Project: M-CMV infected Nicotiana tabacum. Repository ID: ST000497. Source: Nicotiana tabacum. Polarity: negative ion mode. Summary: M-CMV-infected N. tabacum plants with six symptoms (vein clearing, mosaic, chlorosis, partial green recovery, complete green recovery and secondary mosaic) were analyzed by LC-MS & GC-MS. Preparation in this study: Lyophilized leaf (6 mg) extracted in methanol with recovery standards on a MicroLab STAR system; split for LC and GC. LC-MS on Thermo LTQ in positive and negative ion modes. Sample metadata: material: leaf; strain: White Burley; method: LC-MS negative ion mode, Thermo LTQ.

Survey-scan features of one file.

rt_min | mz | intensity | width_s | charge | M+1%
2.62 | 830.3 | 1.1e3 | 4 | 1 | 53
2.62 | 259.0 | 7.1e2 | 18 | - | -
2.62 | 82.2 | 5.7e2 | 5 | - | -
2.62 | 443.3 | 5.2e2 | 7 | - | -
2.62 | 617.3 | 5.0e2 | 2 | 1 | 54
2.62 | 265.0 | 4.8e2 | 8 | - | -
2.63 | 371.2 | 3.9e3 | 2 | 1 | 19
2.63 | 318.5 | 1.6e3 | 29 | - | -
2.63 | 342.2 | 1.1e3 | 3 | 1 | 37
2.63 | 262.3 | 7.4e2 | 3 | - | -
2.63 | 351.1 | 7.1e2 | 4 | - | -
2.63 | 429.2 | 5.0e2 | 8 | - | -
2.63 | 382.7 | 4.8e2 | 4 | - | -
2.64 | 859.4 | 7.0e2 | 3 | - | -
2.64 | 282.3 | 5.9e2 | 8 | - | -
2.64 | 314.3 | 5.1e2 | 12 | - | -
2.64 | 312.0 | 5.1e2 | 6 | - | -
2.64 | 518.3 | 4.8e2 | 12 | - | -
2.65 | 354.8 | 2.7e3 | 2 | 1 | 22
2.65 | 463.2 | 2.3e3 | 2 | 1 | 25
2.65 | 269.1 | 2.1e3 | 3 | - | -
2.65 | 788.1 | 7.2e2 | 2 | - | -
2.65 | 331.1 | 5.7e2 | 6 | - | -
2.65 | 523.2 | 4.9e2 | 4 | - | -
2.66 | 286.2 | 7.9e2 | 3 | - | -
2.66 | 573.3 | 6.0e2 | 3 | - | -
2.66 | 435.5 | 5.7e2 | 6 | - | -
2.66 | 325.1 | 5.3e2 | 12 | - | -
2.66 | 354.1 | 5.2e2 | 4 | - | -
2.66 | 335.2 | 5.0e2 | 5 | - | -
2.67 | 375.1 | 5.8e2 | 7 | - | -
2.67 | 258.3 | 5.2e2 | 9 | - | -
2.68 | 365.1 | 1.9e3 | 3 | - | -
2.68 | 467.3 | 1.3e3 | 2 | 1 | 36
2.68 | 359.2 | 7.6e2 | 4 | - | -
2.68 | 275.1 | 1.6e3 | 2 | 1 | 28
2.68 | 313.1 | 5.5e2 | 13 | - | -
2.69 | 431.2 | 3.1e3 | 2 | 1 | 28
2.69 | 191.0 | 2.3e3 | 5 | - | -
2.69 | 465.3 | 7.7e2 | 3 | - | -
2.69 | 480.5 | 5.6e2 | 7 | - | -
2.70 | 472.2 | 4.9e2 | 4 | - | -
2.70 | 483.2 | 4.7e2 | 10 | - | -
2.71 | 235.0 | 2.9e3 | 2 | - | -
2.71 | 619.0 | 1.3e3 | 3 | 1 | 49
2.71 | 271.1 | 7.5e2 | 6 | - | -
2.71 | 652.4 | 5.0e2 | 3 | 1 | 58
2.71 | 273.1 | 5.0e2 | 4 | - | -
2.72 | 415.1 | 1.4e3 | 3 | - | -
2.72 | 305.1 | 1.3e3 | 3 | - | -
2.72 | 435.2 | 6.4e2 | 4 | - | -
2.73 | 481.2 | 1.9e3 | 9 | 1 | 40
2.73 | 416.3 | 6.5e2 | 5 | - | -
2.73 | 417.3 | 1.4e3 | 3 | - | -
2.73 | 345.2 | 6.2e2 | 5 | 1 | 31
2.74 | 175.0 | 3.8e3 | 3 | - | -
2.74 | 236.2 | 1.1e3 | 5 | - | -
2.74 | 341.0 | 7.6e2 | 3 | - | -
2.74 | 684.4 | 6.0e2 | 4 | - | -
2.74 | 755.3 | 5.7e2 | 3 | 1 | 46
2.74 | 517.1 | 5.6e2 | 3 | - | -
2.74 | 316.1 | 5.5e2 | 5 | - | -
2.75 | 243.1 | 1.4e3 | 4 | - | -
2.75 | 769.5 | 1.2e3 | 3 | 1 | 39
2.75 | 321.2 | 1.1e3 | 3 | - | -
2.75 | 367.2 | 8.4e2 | 8 | - | -
2.75 | 350.3 | 8.1e2 | 3 | - | -
2.76 | 160.3 | 1.4e3 | 10 | - | -
2.76 | 189.1 | 8.4e2 | 29 | - | -
2.76 | 351.2 | 7.3e2 | 3 | - | -
2.76 | 267.0 | 6.7e2 | 30 | - | -
2.76 | 426.9 | 6.0e2 | 2 | - | -
2.76 | 384.3 | 5.3e2 | 4 | - | -
2.76 | 291.2 | 5.0e2 | 10 | - | -
2.77 | 222.3 | 1.2e3 | 2 | - | -
2.77 | 347.1 | 1.0e3 | 2 | - | -
2.77 | 402.5 | 6.0e2 | 8 | - | -
2.77 | 457.0 | 5.0e2 | 11 | - | -
2.77 | 445.3 | 4.8e2 | 5 | - | -
2.78 | 449.2 | 4.1e3 | 3 | 1 | 24
2.78 | 501.1 | 2.0e3 | 2 | 1 | 31
2.78 | 224.1 | 1.2e3 | 4 | - | -
2.78 | 670.3 | 8.8e2 | 3 | - | -
2.78 | 303.1 | 7.0e2 | 3 | - | -
2.78 | 273.0 | 6.9e2 | 10 | - | -
2.78 | 510.3 | 5.7e2 | 5 | - | -
2.78 | 728.9 | 4.8e2 | 2 | 1 | 66
2.79 | 387.1 | 9.3e2 | 7 | - | -
2.79 | 441.1 | 7.7e2 | 6 | - | -
2.79 | 494.3 | 7.3e2 | 3 | - | -
2.79 | 500.5 | 6.2e2 | 7 | - | -
2.79 | 311.3 | 4.8e2 | 9 | - | -
2.79 | 395.2 | 1.4e3 | 2 | - | -
2.79 | 559.5 | 5.3e2 | 4 | - | -
2.79 | 477.6 | 5.1e2 | 6 | - | -
2.80 | 84.1 | 4.8e2 | 13 | - | -
2.81 | 697.1 | 2.5e3 | 3 | 1 | 46
2.81 | 362.2 | 4.8e2 | 3 | - | -
2.81 | 751.4 | 4.8e2 | 2 | - | -
2.82 | 514.9 | 1.7e3 | 3 | - | -
